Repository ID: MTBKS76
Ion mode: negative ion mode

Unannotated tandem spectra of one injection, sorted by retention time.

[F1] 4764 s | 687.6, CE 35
641.5 100
642.6 17

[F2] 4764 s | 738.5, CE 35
279.1 100
280.3 12
476.2 7
477.2 6

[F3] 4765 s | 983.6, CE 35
657.1 6
658.9 6
935.1 10
936.5 20
937.2 100

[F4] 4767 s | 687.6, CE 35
641.5 100
642.5 17

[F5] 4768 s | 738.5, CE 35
279.2 100
280.2 14
476.2 12

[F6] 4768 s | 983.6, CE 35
659.0 4
937.1 100

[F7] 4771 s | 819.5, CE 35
277.2 100
278.1 5
512.9 22
772.9 67
774.0 9

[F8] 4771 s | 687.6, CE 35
641.5 100
642.6 19

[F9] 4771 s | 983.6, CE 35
937.0 100

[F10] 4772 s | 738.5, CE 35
279.2 100
280.2 20
476.1 19

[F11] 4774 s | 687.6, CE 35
641.5 100
642.5 18

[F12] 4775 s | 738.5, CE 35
279.2 100
280.2 14
476.2 17

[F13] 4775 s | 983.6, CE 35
657.1 7
935.1 4
936.4 14
937.2 100

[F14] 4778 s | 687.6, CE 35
641.5 100
642.5 20

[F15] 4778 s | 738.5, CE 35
279.2 100
280.3 16
476.0 20

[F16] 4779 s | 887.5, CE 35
347.6 36
475.1 23
702.1 21
726.3 32
736.5 27
741.4 84
749.1 40
751.0 38
752.2 73
807.0 23
816.4 100
817.8 84
818.6 86
840.0 23
841.7 57
844.4 43
849.2 17
865.8 19

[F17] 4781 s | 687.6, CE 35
641.6 100
642.5 18

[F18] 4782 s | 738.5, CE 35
279.2 100
280.2 17
458.3 5
476.2 14

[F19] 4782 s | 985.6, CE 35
657.0 6
937.1 71
938.2 47
939.2 100

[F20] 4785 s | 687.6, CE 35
641.5 100
642.6 17

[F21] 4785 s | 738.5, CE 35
279.2 100
280.3 12
476.2 20

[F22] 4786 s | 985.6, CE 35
657.0 5
937.1 70
938.3 45
939.2 100

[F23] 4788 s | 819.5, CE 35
277.2 100
278.3 4
512.9 21
773.0 66
774.1 6

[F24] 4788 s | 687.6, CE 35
641.5 100
642.5 18

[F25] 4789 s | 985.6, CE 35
657.0 6
661.2 4
937.2 61
938.4 56
939.1 100

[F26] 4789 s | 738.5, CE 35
279.2 100
280.3 21
476.3 20

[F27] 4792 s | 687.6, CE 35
641.5 100
642.6 15

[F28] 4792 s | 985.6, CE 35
657.0 5
660.7 4
937.1 38
938.2 32
939.1 100

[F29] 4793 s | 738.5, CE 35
279.2 100
280.3 17
476.2 19

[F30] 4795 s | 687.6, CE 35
641.5 100
642.6 17

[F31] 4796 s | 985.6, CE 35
657.0 6
661.1 5
937.1 32
938.2 25
939.1 100

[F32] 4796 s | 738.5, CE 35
279.1 100
280.2 10
476.1 12

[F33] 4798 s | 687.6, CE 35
641.5 100
642.6 17

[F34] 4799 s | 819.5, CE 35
277.2 100
278.2 5
512.9 24
773.0 64
774.0 4

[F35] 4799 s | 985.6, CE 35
937.1 17
938.2 16
939.1 100

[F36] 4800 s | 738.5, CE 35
279.1 100
280.3 10
476.2 12

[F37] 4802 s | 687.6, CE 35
641.5 100
642.6 13

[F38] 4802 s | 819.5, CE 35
277.2 100
278.2 6
512.9 19
772.9 67
774.1 7

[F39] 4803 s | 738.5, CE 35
279.2 100
280.3 22
476.1 15

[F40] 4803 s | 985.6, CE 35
937.1 19
938.4 16
939.1 100

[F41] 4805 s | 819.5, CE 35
277.2 100
278.2 13
512.9 15
749.8 5
752.1 6
772.4 15
773.0 55
774.1 29
794.4 4
810.1 6

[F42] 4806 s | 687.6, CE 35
629.9 4
641.5 100
642.6 38
685.3 6

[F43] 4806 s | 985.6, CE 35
657.2 5
917.2 4
919.0 4
937.2 12
938.1 7
939.2 100
940.4 7
956.8 5
967.3 5

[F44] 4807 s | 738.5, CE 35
279.2 100
280.2 9
458.6 6
591.1 75
592.1 40
593.3 8
646.8 25
648.3 6
683.8 7
691.8 10
692.9 16
694.3 14
695.1 17
695.8 8
708.9 8
714.8 15
719.2 9
720.4 11

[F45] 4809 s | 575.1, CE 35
501.0 11
518.9 6
528.9 18
530.1 25
531.0 100
532.0 29

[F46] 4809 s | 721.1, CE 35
574.9 32
575.9 6
603.0 7
630.9 6
631.9 4
644.9 13
645.8 18
646.8 51
647.8 18
674.8 24
675.8 43
676.8 100
678.0 28

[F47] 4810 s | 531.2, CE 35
457.1 14
458.0 7
472.7 7
475.1 14
486.1 6
487.0 14
499.0 13
500.0 13
501.0 100
502.0 29
517.0 6
518.1 15
519.0 53
520.0 18

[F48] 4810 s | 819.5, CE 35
277.2 100
513.1 16
561.4 13
648.7 11
664.7 15
672.0 10
712.4 17
749.9 20
751.7 14
760.0 13
762.5 20
771.3 25
772.4 43
773.4 85
774.3 16
794.9 14
798.2 12
802.5 15

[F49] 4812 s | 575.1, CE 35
501.1 7
519.0 5
529.1 21
529.9 31
530.9 100
532.1 32

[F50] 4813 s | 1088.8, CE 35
712.4 13
758.2 49
759.3 13
1018.0 5
1040.5 11
1041.5 20
1042.4 100
1043.4 37

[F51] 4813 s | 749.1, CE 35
495.2 7
500.9 6
659.0 5
661.2 5
674.1 6
675.0 5
702.9 22
703.6 72
704.8 100
705.9 26
733.5 8

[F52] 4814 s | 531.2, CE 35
457.2 37
458.2 7
468.9 5
473.0 8
475.1 27
485.0 6
485.9 7
487.0 21
488.0 23
499.4 18
500.2 34
501.0 100
501.9 46
512.7 6
513.6 11
516.9 14
518.8 80
520.0 11

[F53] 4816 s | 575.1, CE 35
500.3 6
501.1 11
519.2 5
529.1 20
530.1 33
531.0 100
532.0 28

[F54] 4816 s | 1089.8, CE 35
712.7 5
713.8 6
757.8 10
758.4 31
759.2 20
942.0 5
1019.9 5
1042.4 100
1043.6 70
1044.6 22
1071.3 5

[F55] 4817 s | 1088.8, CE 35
712.2 6
756.1 6
758.3 40
970.7 6
1040.7 7
1042.5 100
1043.4 33
1065.1 4
1066.4 6

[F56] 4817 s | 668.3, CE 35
262.2 100
276.3 39
338.0 23
402.0 38
403.1 22
405.2 23
406.2 24
447.2 50
447.9 91
464.2 31
465.0 33
596.9 25
621.9 42
623.1 28
626.2 27
638.6 54
644.7 43
651.6 44

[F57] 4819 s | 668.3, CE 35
245.0 13
262.0 100
305.0 14
342.9 20
345.0 21
403.0 29
403.9 14
432.0 20
447.1 81
448.1 26
465.1 72
522.8 37
572.3 14
609.6 13
621.1 21
624.8 13
626.0 29
662.2 15

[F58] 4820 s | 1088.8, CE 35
729.8 7
758.3 46
759.3 15
805.9 8
843.8 5
846.0 7
938.8 6
1019.2 10
1021.1 5
1040.4 18
1041.2 6
1042.4 100
1043.5 44
1055.4 5
1057.0 9
1060.7 5
1061.4 7
1066.3 5

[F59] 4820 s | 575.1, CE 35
499.9 7
500.9 18
502.0 6
518.9 12
529.3 28
530.9 100
532.1 40
544.0 4
550.4 5

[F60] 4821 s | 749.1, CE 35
495.1 6
501.0 11
519.7 7
617.8 5
681.9 6
701.3 6
702.9 44
703.8 74
704.8 100
705.9 31
708.1 5
712.7 6
729.6 11
733.5 10
735.5 9

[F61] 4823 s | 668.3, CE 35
202.2 9
244.0 12
261.9 100
360.2 8
401.1 7
404.1 18
405.1 24
447.0 69
448.1 10
464.1 8
465.0 46
478.0 13
479.8 10
587.1 8
610.8 8
621.5 16
626.2 30
650.0 11

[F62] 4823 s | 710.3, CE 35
262.0 11
263.0 7
321.9 26
422.9 11
427.9 7
465.1 62
490.4 9
496.6 7
506.9 100
524.9 36
557.4 7
608.2 25
625.6 14
652.7 9
653.6 17
664.9 8
679.0 8
693.4 9

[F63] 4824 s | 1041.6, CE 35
587.7 5
631.3 100
711.9 7
836.5 5
857.2 91
879.0 4
993.3 14
994.2 6
995.2 7
1021.4 5
1022.4 11
1025.2 10

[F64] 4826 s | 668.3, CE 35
202.0 10
262.1 100
304.0 15
321.7 6
401.7 17
403.5 7
405.0 53
447.1 95
448.1 14
465.0 50
466.9 6
477.7 7
480.8 6
598.2 9
621.3 10
626.2 19
627.3 14
649.4 7

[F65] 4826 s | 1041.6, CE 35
404.2 8
631.2 100
857.2 93
949.5 7
995.9 5

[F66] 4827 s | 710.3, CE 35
262.1 11
303.9 12
321.8 34
405.1 12
422.6 7
465.2 49
466.1 15
507.0 100
524.8 71
595.9 8
607.5 7
608.2 25
653.2 16
653.8 7
664.1 14
666.9 6
681.0 7
692.6 10

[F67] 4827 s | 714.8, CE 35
494.7 8
654.7 54
655.7 37
656.8 100
657.8 40
658.7 35

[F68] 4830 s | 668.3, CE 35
201.9 13
262.0 100
263.1 9
386.7 9
404.0 8
405.2 22
406.1 12
447.1 96
447.9 32
465.1 65
466.0 23
608.7 8
610.0 8
610.7 12
626.1 32
627.4 7
649.5 6
666.5 8

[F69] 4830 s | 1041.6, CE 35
545.2 6
631.2 100
632.3 4
710.5 4
819.8 4
857.4 100
1014.4 5

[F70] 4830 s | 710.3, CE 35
261.9 8
304.0 6
321.4 12
322.0 17
350.6 6
405.1 10
463.0 5
465.1 58
466.2 6
507.0 100
507.9 23
524.9 73
608.1 38
609.2 8
649.6 5
652.7 7
653.5 22
693.1 12

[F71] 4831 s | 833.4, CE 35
391.1 5
589.9 35
591.8 7
599.3 100
600.4 32

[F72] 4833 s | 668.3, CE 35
202.0 17
262.1 100
303.9 23
321.9 10
405.1 26
446.4 17
447.1 78
448.0 27
465.1 35
466.0 8
494.9 9
508.0 7
598.9 9
608.6 10
621.8 10
626.1 37
627.4 10
649.2 6

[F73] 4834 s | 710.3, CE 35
262.2 5
321.7 24
422.8 27
465.2 60
466.6 5
507.0 100
508.0 5
524.9 40
525.6 4
589.6 4
608.1 26
653.7 29

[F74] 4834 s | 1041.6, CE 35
450.9 5
587.3 16
631.2 100
632.2 4
693.0 5
797.2 5
819.8 5
857.2 81
971.8 6
994.5 5
1023.2 5
